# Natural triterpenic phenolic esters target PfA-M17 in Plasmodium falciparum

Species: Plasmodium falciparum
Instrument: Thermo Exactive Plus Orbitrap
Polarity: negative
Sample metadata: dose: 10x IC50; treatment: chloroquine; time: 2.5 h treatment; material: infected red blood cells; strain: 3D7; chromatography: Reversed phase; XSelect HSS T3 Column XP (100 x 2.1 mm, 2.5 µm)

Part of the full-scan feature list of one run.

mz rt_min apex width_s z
438.284 19.62 7.4e5 8 -
436.305 19.62 6.7e5 4 -
579.472 19.62 6.1e5 7 -
951.252 19.62 5.9e5 6 1
387.249 19.62 5.7e5 12 -
477.332 19.62 5.4e5 3 -
276.196 19.62 5.2e5 6 -
662.473 19.62 5.0e5 5 -
523.373 19.62 5.0e5 6 -
373.242 19.62 4.9e5 13 -
649.441 19.62 4.6e5 8 -
579.436 19.62 4.2e5 3 -
581.415 19.62 2.0e6 4 1
509.358 19.62 1.9e6 6 1
577.420 19.62 1.7e6 4 1
565.420 19.62 1.4e6 4 1
424.305 19.62 1.2e6 4 1
343.225 19.62 9.7e5 4 -
357.190 19.62 7.9e5 4 -
567.472 19.62 6.4e5 5 -
284.222 19.63 3.9e6 7 -
338.233 19.63 1.7e6 34 1
386.254 19.63 1.6e6 19 1
473.216 19.63 1.3e6 4 1
553.421 19.63 7.5e5 6 -
430.299 19.63 7.3e5 6 -
304.168 19.63 6.2e5 8 -
417.332 19.63 4.2e5 6 -
607.504 19.64 4.1e6 6 1
356.279 19.64 4.6e5 4 -
375.222 19.64 4.5e5 4 -
290.175 19.65 1.2e6 7 -
595.504 19.66 3.4e6 5 1
626.545 19.66 2.7e6 5 1
597.519 19.66 2.6e6 6 1
440.336 19.66 1.6e6 3 1
611.535 19.66 1.6e6 4 1
662.582 19.66 1.4e6 4 1
696.587 19.66 9.2e5 6 1
664.561 19.66 8.7e5 5 -
680.592 19.66 8.2e5 6 -
373.224 19.66 7.1e5 4 -
350.280 19.66 6.9e5 6 -
704.555 19.66 6.4e5 5 1
452.336 19.66 5.9e5 4 -
432.329 19.67 2.5e6 6 1
282.213 19.67 1.1e6 6 -
386.326 19.67 9.7e5 5 -
593.524 19.67 7.8e5 5 -
692.556 19.67 7.5e5 6 1
585.519 19.67 7.4e5 4 -
510.226 19.67 7.2e5 4 -
408.308 19.67 7.0e5 6 -
573.483 19.67 6.6e5 6 -
624.529 19.67 5.8e5 6 -
576.509 19.67 5.7e5 4 -
640.525 19.67 4.4e5 6 -
635.534 19.67 4.2e5 3 -
473.347 19.67 4.1e5 3 -
326.297 19.68 2.5e6 3 1
326.295 19.68 2.4e6 4 1
326.315 19.68 2.1e6 4 1
431.333 19.68 1.3e6 6 -
402.338 19.68 8.2e5 5 -
649.550 19.68 6.5e5 4 -
485.431 19.68 5.9e5 6 -
676.488 19.68 5.4e5 4 -
553.457 19.68 5.3e5 6 -
636.566 19.68 5.0e5 2 -
400.317 19.68 4.2e5 5 -
326.348 19.68 4.2e5 2 -
627.529 19.69 2.8e6 4 1
439.352 19.69 2.2e6 9 1
427.316 19.69 1.5e6 6 1
357.311 19.69 1.4e6 5 1
421.269 19.69 1.2e6 7 1
555.472 19.69 1.2e6 6 -
403.272 19.69 1.2e6 4 -
362.281 19.69 8.9e5 9 -
577.493 19.69 8.3e5 4 -
694.572 19.69 5.8e5 6 -
678.577 19.69 5.5e5 6 -
710.566 19.69 5.1e5 6 -
357.246 19.69 5.0e5 22 -
642.540 19.69 4.7e5 4 -
664.489 19.69 4.7e5 5 -
682.499 19.69 4.3e5 2 -
326.143 19.69 4.2e5 4 -
328.248 19.70 1.6e6 6 1
640.561 19.70 1.5e6 4 1
480.343 19.70 7.4e5 10 -
351.222 19.70 7.3e5 4 -
329.207 19.70 6.0e5 5 -
321.194 19.70 4.7e5 10 -
695.531 19.70 4.5e5 2 -
373.269 19.71 3.2e6 6 1
339.228 19.71 2.5e6 6 1
349.225 19.71 2.5e6 4 -
314.233 19.71 2.0e6 7 1
311.233 19.71 1.9e6 17 1
285.217 19.71 1.5e6 16 -
342.263 19.71 1.3e6 6 -
389.316 19.71 1.3e6 4 1
375.249 19.71 9.6e5 9 -
336.194 19.71 7.4e5 4 -
581.524 19.71 6.6e5 3 -
265.180 19.71 5.6e5 4 -
290.188 19.71 4.8e5 3 -
394.306 19.71 4.8e5 4 -
424.353 19.71 4.7e5 6 -
333.217 19.71 4.5e5 9 -
313.249 19.72 3.6e6 7 1
396.238 19.72 4.9e5 54 -
608.535 19.73 1.7e6 4 1
319.215 19.73 5.8e5 6 -
557.488 19.74 2.6e6 4 1
281.222 19.75 4.3e6 5 1
385.270 19.75 3.6e6 21 -
317.199 19.75 2.5e6 5 1
373.233 19.75 1.4e6 6 -
485.394 19.75 1.2e6 4 1
544.431 19.75 9.3e5 4 1
401.256 19.75 7.5e5 6 -
546.411 19.75 6.1e5 3 -
514.421 19.76 1.7e6 4 1
511.374 19.76 1.5e6 5 1
530.416 19.76 1.3e6 4 1
499.374 19.76 1.3e6 5 1
598.442 19.76 1.1e6 4 1
596.463 19.76 1.1e6 4 1
556.431 19.76 9.8e5 4 1
365.279 19.76 9.8e5 7 -
477.353 19.76 8.5e5 4 -
508.374 19.76 7.2e5 5 -
540.400 19.76 7.1e5 5 -
542.416 19.76 7.1e5 4 -
336.200 19.76 4.2e6 5 1
525.389 19.76 3.0e6 5 1
335.203 19.76 2.1e6 5 -
291.196 19.76 2.0e6 4 -
365.243 19.76 1.9e6 19 1
529.384 19.76 9.4e5 6 -
584.462 19.76 9.2e5 5 -
389.301 19.76 7.2e5 5 -
516.400 19.76 6.0e5 4 -
570.447 19.76 5.5e5 5 -
528.400 19.76 5.4e5 4 -
554.415 19.76 4.9e5 4 -
544.395 19.76 4.8e5 4 -
338.269 19.76 4.5e5 5 -
527.405 19.76 4.4e5 5 -
265.191 19.77 3.5e6 5 1
531.400 19.77 3.3e6 5 1
459.343 19.77 1.3e6 5 1
582.447 19.77 9.9e5 11 1
600.458 19.77 8.2e5 6 1
568.431 19.77 7.7e5 5 -
586.478 19.77 7.6e5 4 -
324.253 19.77 7.0e5 16 -
497.394 19.77 6.7e5 5 -
527.368 19.77 5.4e5 12 -
539.405 19.77 5.4e5 7 -
566.452 19.77 5.2e5 6 -
510.389 19.77 4.8e5 6 -
483.379 19.78 3.8e6 4 1
501.390 19.78 2.5e6 5 1
487.410 19.78 2.0e6 4 1
337.212 19.78 6.4e5 7 -
279.243 19.78 6.3e5 4 -
515.405 19.79 1.6e6 5 1
369.311 19.79 1.4e6 8 1
624.530 19.79 5.6e5 4 -
337.249 19.80 3.9e6 6 1
341.196 19.80 2.7e6 5 1
345.238 19.80 2.3e6 6 1
564.436 19.80 8.5e5 6 1
451.353 19.80 7.4e5 7 -
318.170 19.80 5.7e5 4 -
459.110 19.80 5.0e5 6 2
256.227 19.81 2.7e6 5 1
340.248 19.81 1.7e6 20 1
661.550 19.81 7.6e5 4 1
292.204 19.81 7.6e5 4 -
407.267 19.81 4.1e5 6 -
370.214 19.82 3.9e6 5 1
334.238 19.82 3.3e6 6 1
283.191 19.82 1.8e6 6 1
422.290 19.82 1.6e6 5 1
553.421 19.82 1.6e6 4 1
336.253 19.82 1.5e6 8 1
567.436 19.82 1.0e6 6 1
539.441 19.82 8.0e5 4 -
250.152 19.82 7.9e5 4 -
561.389 19.82 7.7e5 5 1
306.183 19.82 7.4e5 5 -
577.420 19.82 7.0e5 6 -
503.405 19.82 5.3e5 8 -
702.504 19.82 4.4e5 8 -
368.290 19.82 4.2e5 6 -
405.251 19.83 1.6e6 6 -
388.231 19.83 1.1e6 6 -
489.368 19.83 1.0e6 4 1
636.494 19.83 8.8e5 5 1
535.410 19.83 7.7e5 4 -
620.461 19.83 4.3e5 4 -
407.248 19.83 4.3e5 7 -
676.561 19.83 4.1e5 3 -
279.207 19.84 4.7e6 7 1
352.248 19.84 4.0e6 11 1
397.305 19.84 3.7e6 6 1
262.180 19.84 1.9e6 5 1
652.489 19.84 1.5e6 4 1
583.431 19.84 1.4e6 5 1
325.201 19.84 1.1e6 6 -
387.235 19.84 5.2e5 5 -
591.436 19.84 4.3e5 4 -
308.199 19.84 4.3e5 3 -
369.274 19.85 4.1e6 17 -
308.222 19.85 1.6e6 10 1
650.473 19.85 9.9e5 6 1
555.436 19.85 7.6e5 4 -
650.509 19.85 5.7e5 5 -
638.509 19.85 5.3e5 6 -
562.420 19.85 4.6e5 7 -
340.259 19.85 4.4e5 6 -
295.238 19.86 1.8e6 9 1
619.467 19.86 1.1e6 5 1
331.215 19.86 5.6e5 9 -
634.478 19.87 3.1e6 4 1
379.259 19.87 1.3e6 19 1
388.269 19.87 1.2e6 6 1
403.272 19.87 9.0e5 7 -
321.217 19.87 8.3e5 10 -
372.230 19.87 7.9e5 7 -
546.426 19.87 7.4e5 4 -
346.201 19.87 6.8e5 5 -
439.280 19.87 6.3e5 47 -
622.478 19.87 5.6e5 7 -
256.191 19.88 3.7e6 6 1
578.415 19.88 6.9e5 6 1
277.144 19.89 2.8e6 5 1
320.222 19.89 2.7e6 7 1
427.316 19.89 2.5e6 9 1
385.306 19.89 1.8e6 9 1
383.327 19.89 1.4e6 5 1
301.220 19.89 5.1e5 17 -
378.227 19.90 1.8e6 6 1
332.186 19.90 1.5e6 4 1
470.395 19.90 5.1e5 6 -
306.207 19.90 2.7e6 5 1
318.206 19.90 1.4e6 5 1
474.390 19.90 1.2e6 6 1
356.280 19.90 1.1e6 6 1
450.345 19.90 7.9e5 7 -
416.320 19.90 7.1e5 13 -
307.202 19.90 5.9e5 6 -
424.342 19.90 4.6e5 12 -
392.243 19.91 2.4e6 5 1
332.222 19.91 1.6e6 5 1
439.353 19.91 9.8e5 7 1
364.248 19.91 6.8e5 16 -
386.290 19.92 2.7e6 4 1
484.374 19.93 1.3e6 10 1
293.175 19.93 5.5e5 4 -
460.330 19.93 4.5e5 5 -
297.217 19.94 3.4e6 9 1
357.311 19.94 8.3e5 8 -
321.212 19.94 8.0e5 4 -
267.215 19.94 4.3e5 8 -
257.165 19.95 4.0e6 4 1
408.274 19.95 2.4e6 5 1
319.215 19.95 2.4e6 5 -
399.249 19.95 1.5e6 5 1
348.217 19.95 1.3e6 9 1
359.210 19.95 1.0e6 5 -
459.110 19.95 6.8e5 6 2
263.164 19.95 6.2e5 5 -
390.259 19.95 5.5e5 10 -
919.227 19.96 7.8e5 6 1
441.295 19.97 2.0e6 8 1
338.306 19.97 4.2e5 5 -
272.222 19.98 4.5e6 4 1
254.212 19.98 1.8e6 5 1
451.280 19.98 7.3e5 20 -
336.194 19.98 6.6e5 6 -
274.202 19.98 6.6e5 11 -
402.264 19.98 4.8e5 5 -
308.199 19.98 4.8e5 4 -
385.342 19.98 4.7e5 11 -
410.301 19.98 4.2e5 18 -
299.189 19.99 2.5e6 5 1
527.431 19.99 2.0e6 3 1
302.233 19.99 1.9e6 6 1
333.194 19.99 1.8e6 5 1
289.212 19.99 8.6e5 6 -
524.369 19.99 6.8e5 5 1
387.249 19.99 5.2e5 8 -
366.275 19.99 4.3e5 9 -
490.364 20.00 1.2e6 6 1
689.556 20.00 5.0e5 3 -
425.337 20.01 2.7e6 6 1
635.546 20.01 8.1e5 4 1
441.368 20.01 6.4e5 6 -
669.552 20.01 4.5e5 3 -
441.405 20.01 4.2e5 8 -
411.358 20.02 2.8e6 6 1
548.442 20.02 1.2e6 4 1
582.447 20.02 9.5e5 6 1
447.334 20.02 7.2e5 6 -
437.264 20.02 4.8e5 7 -
426.296 20.02 4.7e5 13 -
252.160 20.03 1.9e6 6 1
471.379 20.03 6.2e5 8 -
250.144 20.03 5.1e5 10 -
424.269 20.03 4.7e5 23 -
523.410 20.03 4.3e5 15 -
354.264 20.04 2.6e6 6 1
403.236 20.04 1.3e6 7 1
550.457 20.04 9.3e5 4 -
496.411 20.04 6.5e5 7 -
326.247 20.04 5.5e5 4 -
492.379 20.04 5.4e5 5 -
652.489 20.04 5.2e5 6 -
346.239 20.04 4.8e5 4 -
407.326 20.04 4.6e5 12 -
301.204 20.04 2.8e6 4 1
423.285 20.04 1.4e6 24 1
378.264 20.04 1.4e6 5 1
584.462 20.04 9.4e5 4 1
407.254 20.04 8.4e5 7 -
386.273 20.04 8.1e5 10 -
498.288 20.04 5.7e5 4 -
671.567 20.04 4.9e5 4 -
553.421 20.04 4.9e5 4 -
569.452 20.04 4.3e5 4 -
449.301 20.05 1.8e6 18 -
304.167 20.05 1.7e6 4 -
347.233 20.05 1.4e6 8 1
297.254 20.05 1.3e6 15 -
333.230 20.05 1.2e6 14 -
345.238 20.05 1.1e6 7 -
526.384 20.05 9.6e5 6 1
371.246 20.05 9.2e5 5 1
511.373 20.05 7.0e5 12 -
495.342 20.05 6.7e5 7 -
306.165 20.05 4.8e5 3 -
417.275 20.05 4.8e5 34 -
313.165 20.05 4.7e5 4 -
562.420 20.05 4.3e5 14 -
335.269 20.06 2.5e6 7 1
493.327 20.06 7.2e5 10 -
351.205 20.06 4.7e5 4 -
276.196 20.06 4.6e5 4 -
264.196 20.07 3.2e6 10 1
465.368 20.07 2.0e6 5 1
320.199 20.07 2.0e6 10 1
344.199 20.07 1.1e6 5 -
389.264 20.07 8.2e5 17 -
430.279 20.07 6.1e5 15 -
432.285 20.07 4.2e5 5 -
258.197 20.08 8.8e5 6 -
455.420 20.08 6.1e5 13 -
358.259 20.09 3.0e6 7 1
372.285 20.09 1.5e6 6 1
298.238 20.09 5.3e5 10 -
433.269 20.09 4.6e5 13 -
450.304 20.09 4.3e5 21 -
401.337 20.10 4.4e6 11 1
479.384 20.10 2.1e6 7 1
288.217 20.10 1.7e6 7 1
358.270 20.10 1.1e6 6 -
326.196 20.10 7.5e5 8 -
431.290 20.10 5.8e5 9 -
464.319 20.10 4.5e5 5 -
327.264 20.10 4.3e5 11 -
365.280 20.11 3.2e6 8 1
402.248 20.11 4.7e5 8 -
439.272 20.11 4.5e5 4 -
361.270 20.12 2.7e6 4 1
334.285 20.12 2.7e6 7 1
401.256 20.12 2.4e6 6 1
461.301 20.12 1.2e6 6 1
372.259 20.12 1.1e6 8 -
592.431 20.12 5.8e5 7 -
371.264 20.12 5.6e5 9 -
301.249 20.13 6.7e5 6 -
316.248 20.13 4.1e5 4 -
297.206 20.14 5.1e5 4 -
292.191 20.15 4.2e6 5 1
373.233 20.16 1.2e6 8 -
346.238 20.16 1.2e6 4 -
386.290 20.16 9.3e5 6 -
430.327 20.16 7.2e5 12 -
261.196 20.16 6.4e5 5 -
320.306 20.16 6.2e5 6 -
567.436 20.16 5.8e5 7 -
393.275 20.17 4.7e6 8 1
370.260 20.17 3.2e6 10 -
262.180 20.17 3.0e6 4 1
415.316 20.17 2.8e6 15 -
